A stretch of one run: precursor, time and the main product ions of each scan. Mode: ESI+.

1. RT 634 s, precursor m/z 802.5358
(86.0981,7)
(124.9999,5)
(146.9835,18)
(184.0372,5)
(184.0748,100)
(185.0767,10)
(268.0034,7)
(283.9988,11)
(476.3167,4)
(619.4716,28)
(620.4731,8)
(621.4869,5)
(743.4614,16)
(744.4777,5)
(745.4764,7)
(802.5328,75)

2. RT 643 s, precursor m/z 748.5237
(95.0859,4)
(121.1022,5)
(125.0000,7)
(146.9830,32)
(184.0756,100)
(185.0775,8)
(361.2761,16)
(388.2600,4)
(547.4736,13)
(569.4580,26)
(570.4568,5)
(577.5222,6)
(607.5148,5)
(693.4522,19)
(694.4515,5)
(744.5907,6)
(746.5688,24)
(748.5278,18)

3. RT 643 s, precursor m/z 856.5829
(117.0909,13)
(131.0867,5)
(145.1138,5)
(146.9830,24)
(163.0095,5)
(184.0734,75)
(291.2085,5)
(305.9823,9)
(313.2791,5)
(469.2804,7)
(599.5139,6)
(599.5418,7)
(623.4990,11)
(624.5117,5)
(673.5211,26)
(673.8938,6)
(674.5213,12)
(793.4825,8)
(797.5020,28)
(798.5138,11)
(799.5143,6)
(852.5051,7)
(852.5605,5)
(853.4489,7)
(853.5436,6)
(853.5931,7)
(853.6226,8)
(856.5828,100)

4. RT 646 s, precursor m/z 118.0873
(76.9327,11)
(118.0876,100)

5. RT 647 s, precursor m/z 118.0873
(116.9755,5)
(117.9258,2)
(117.9573,12)
(118.0875,100)
(118.1301,4)

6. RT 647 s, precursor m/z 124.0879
(116.9726,3)
(124.0878,100)

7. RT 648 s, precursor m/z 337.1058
(93.0723,8)
(117.9510,8)
(123.0377,12)
(156.1328,8)
(177.0954,7)
(208.2431,6)
(217.8523,8)
(302.9688,8)
(318.6730,5)
(321.9716,5)
(324.7470,9)
(335.1867,10)
(337.1073,100)

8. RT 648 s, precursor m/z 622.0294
(79.0560,5)
(123.0139,5)
(125.9926,6)
(149.1351,5)
(166.1296,6)
(184.0781,8)
(216.0134,5)
(254.9032,7)
(264.2711,6)
(272.9378,6)
(290.9083,5)
(309.9536,9)
(311.9517,5)
(330.9464,6)
(393.9531,7)
(413.9794,6)
(420.1042,5)
(476.0097,8)
(477.9932,6)
(540.0159,12)
(573.3646,5)
(603.4702,5)
(618.4699,9)
(618.9164,5)
(619.3699,52)
(619.4818,9)
(620.3752,10)
(622.0233,100)

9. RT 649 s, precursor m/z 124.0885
(80.0450,4)
(112.9537,2)
(115.9620,6)
(116.0263,3)
(116.9713,7)
(117.0578,1)
(124.0874,100)

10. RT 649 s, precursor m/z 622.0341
(151.1439,3)
(219.1145,3)
(222.0533,3)
(233.1935,5)
(269.1497,4)
(269.7081,3)
(294.1611,4)
(310.3102,3)
(329.9536,5)
(352.9379,5)
(371.9785,3)
(411.9474,3)
(414.9641,3)
(455.9888,5)
(475.9907,7)
(477.9894,4)
(540.0136,4)
(557.2034,4)
(571.5495,3)
(573.3354,4)
(605.5015,3)
(616.6218,3)
(618.4175,5)
(619.3622,24)
(619.5483,3)
(620.3790,11)
(620.4647,5)
(622.0308,100)

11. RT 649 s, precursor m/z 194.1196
(107.0399,7)
(135.0459,21)
(137.0520,9)
(153.0857,5)
(194.1208,100)

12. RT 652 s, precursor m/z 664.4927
(282.2847,6)
(285.2406,5)
(523.3860,6)
(523.4708,100)
(524.4839,22)
(525.4780,4)
(629.4777,6)
(662.6369,5)
(664.4944,22)

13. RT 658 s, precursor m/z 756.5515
(86.0951,6)
(146.9823,30)
(184.0748,100)
(185.0757,4)
(551.5037,11)
(552.5071,5)
(573.4871,13)
(574.4877,7)
(694.4518,5)
(697.4791,18)
(698.4849,6)
(752.5263,5)
(753.5201,14)
(754.5253,9)
(756.5504,62)

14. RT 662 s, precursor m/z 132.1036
(76.9339,12)
(86.0962,81)
(87.0989,17)
(92.9483,15)
(97.0090,72)
(106.0136,45)
(107.0145,20)
(111.0215,25)
(112.0185,22)
(115.9647,17)
(118.0229,13)
(118.9430,13)
(120.0267,24)
(121.9609,29)
(132.1004,100)

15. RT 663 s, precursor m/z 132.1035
(86.0963,25)
(89.0036,14)
(90.0557,13)
(97.0106,34)
(97.1075,24)
(100.0146,12)
(106.0171,15)
(109.0202,25)
(111.0043,16)
(111.0188,10)
(112.0177,13)
(112.0715,9)
(120.0256,13)
(121.0221,18)
(132.1040,100)

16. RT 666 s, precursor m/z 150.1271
(106.0876,8)
(117.9635,6)
(124.0890,5)
(134.0956,7)
(135.1032,9)
(136.0942,6)
(137.1027,11)
(150.1294,100)

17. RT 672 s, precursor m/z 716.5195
(87.0425,4)
(146.0932,5)
(184.0759,50)
(203.1314,4)
(247.2467,7)
(308.2953,8)
(311.2611,6)
(339.2906,4)
(575.5048,100)
(576.5085,43)
(577.5142,6)
(656.4310,5)
(713.4777,6)
(714.4948,16)
(716.5253,44)

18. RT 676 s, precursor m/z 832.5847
(86.0974,8)
(87.0437,13)
(93.0712,4)
(145.0863,5)
(146.9836,29)
(184.0752,100)
(185.0710,6)
(203.1315,4)
(287.1879,5)
(551.4966,6)
(627.5566,6)
(649.5170,38)
(650.5256,11)
(651.5366,24)
(652.5365,10)
(653.5515,6)
(769.4769,7)
(773.5044,27)
(774.5170,12)
(828.5573,9)
(829.5525,9)
(830.5757,5)
(832.5821,98)

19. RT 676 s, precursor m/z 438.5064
(97.0983,2)
(131.0005,3)
(141.0040,2)
(155.1845,3)
(158.9974,4)
(163.0099,4)
(185.0181,2)
(189.0072,3)
(195.0707,2)
(199.0076,3)
(203.0222,2)
(277.1404,4)
(298.1195,2)
(312.0077,2)
(331.1768,3)
(334.1469,2)
(340.1888,3)
(343.3322,2)
(367.2173,2)
(369.1983,4)
(372.2098,4)
(405.2663,2)
(405.7567,2)
(414.2663,2)
(416.2747,3)
(419.2639,3)
(436.8502,2)
(438.5050,100)

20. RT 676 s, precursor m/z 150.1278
(80.0104,10)
(91.0575,6)
(109.0762,8)
(150.1313,100)

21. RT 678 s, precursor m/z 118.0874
(94.9444,5)
(118.0875,100)

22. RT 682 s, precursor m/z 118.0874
(116.9721,13)
(116.9940,3)
(117.0182,2)
(117.0394,3)
(117.9606,13)
(117.9818,3)
(118.0186,2)
(118.0873,100)

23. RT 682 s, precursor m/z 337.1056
(100.0747,9)
(142.9799,8)
(151.0922,10)
(162.0460,6)
(174.0015,8)
(191.0632,6)
(237.1164,9)
(317.1390,8)
(319.2870,12)
(335.0966,7)
(335.2209,9)
(337.1061,100)

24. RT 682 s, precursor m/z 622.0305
(81.0322,6)
(115.0765,4)
(186.1247,5)
(188.0163,4)
(197.0627,4)
(215.1502,4)
(245.9391,5)
(246.9270,4)
(251.3022,4)
(269.9978,4)
(305.8701,4)
(314.7445,5)
(324.8685,4)
(353.9697,5)
(415.9706,4)
(475.9996,6)
(540.0048,7)
(540.4703,5)
(557.9649,4)
(573.3649,10)
(583.4020,4)
(618.4224,5)
(619.3013,4)
(619.3713,27)
(619.4502,4)
(619.4912,9)
(620.3644,14)
(622.0264,100)

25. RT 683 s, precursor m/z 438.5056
(145.0152,2)
(147.0141,2)
(170.9923,4)
(172.9757,3)
(173.0104,2)
(173.0468,2)
(177.0060,2)
(189.0067,2)
(189.9953,3)
(201.0419,2)
(212.0229,3)
(214.0048,2)
(227.1032,2)
(244.2629,5)
(252.9634,2)
(259.2840,2)
(261.0750,2)
(273.3040,2)
(300.0222,2)
(349.1917,5)
(351.1754,3)
(367.2165,3)
(370.1928,3)
(395.7630,4)
(404.7562,4)
(406.2433,2)
(407.1021,2)
(438.5082,100)

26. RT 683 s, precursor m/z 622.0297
(117.0960,6)
(176.9813,4)
(186.1263,6)
(233.0134,3)
(242.9228,3)
(247.1657,4)
(259.9118,4)
(261.1752,3)
(289.9791,3)
(290.9383,3)
(391.9714,4)
(393.9720,10)
(409.2737,4)
(420.2439,5)
(477.9950,7)
(497.8322,5)
(540.0156,3)
(553.8596,3)
(573.3777,4)
(601.3934,3)
(618.5200,4)
(618.9152,4)
(619.3659,29)
(619.4197,8)
(620.2980,4)
(620.3645,14)
(620.4504,4)
(622.0283,100)

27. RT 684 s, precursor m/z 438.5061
(88.0500,2)
(115.1055,2)
(115.9690,3)
(121.1024,1)
(128.0671,2)
(140.9836,3)
(145.0051,2)
(154.9447,2)
(170.9948,2)
(184.0576,2)
(189.0099,4)
(234.0861,2)
(239.2060,2)
(244.2631,2)
(331.1810,2)
(342.3289,2)
(349.1820,2)
(367.1917,2)
(368.1887,2)
(369.2142,2)
(372.1993,3)
(391.1942,1)
(396.2425,2)
(404.7539,4)
(405.7418,3)
(417.7708,2)
(419.2518,3)
(438.5057,100)

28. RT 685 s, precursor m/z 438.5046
(109.1041,2)
(156.9875,2)
(158.0184,3)
(167.0319,1)
(173.0460,1)
(186.9805,2)
(188.9962,2)
(189.0245,2)
(190.0061,1)
(197.0467,2)
(223.0795,2)
(255.1322,2)
(270.3268,3)
(284.2971,2)
(288.1180,2)
(338.9222,3)
(349.2029,4)
(349.4055,2)
(350.1905,2)
(351.1001,2)
(351.1797,2)
(356.1848,2)
(365.3985,3)
(367.2050,5)
(369.1370,2)
(415.7638,3)
(419.2423,2)
(438.5062,100)

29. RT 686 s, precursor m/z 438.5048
(85.1022,2)
(132.9171,1)
(160.0027,2)
(165.0213,2)
(176.9852,2)
(179.0061,2)
(184.9835,2)
(187.0089,2)
(203.0294,2)
(204.9848,2)
(205.0257,3)
(228.9415,2)
(258.0134,2)
(296.1481,2)
(317.2012,2)
(323.1554,2)
(331.1787,2)
(333.1831,2)
(349.1713,4)
(351.1724,2)
(354.2070,2)
(395.7511,2)
(396.7172,2)
(404.7439,2)
(405.2591,2)
(419.2578,3)
(436.3355,2)
(438.5063,100)

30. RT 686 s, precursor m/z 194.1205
(135.0475,24)
(137.0729,9)
(139.0951,5)
(165.0634,9)
(194.1219,100)

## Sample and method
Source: Mus musculus
MS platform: Bruker impact HD (Q-TOF)
Preparation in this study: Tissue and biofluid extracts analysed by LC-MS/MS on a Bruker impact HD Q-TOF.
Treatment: saline (vehicle control)
Time: embryonic day 17.5
Material: fetal brain
Project: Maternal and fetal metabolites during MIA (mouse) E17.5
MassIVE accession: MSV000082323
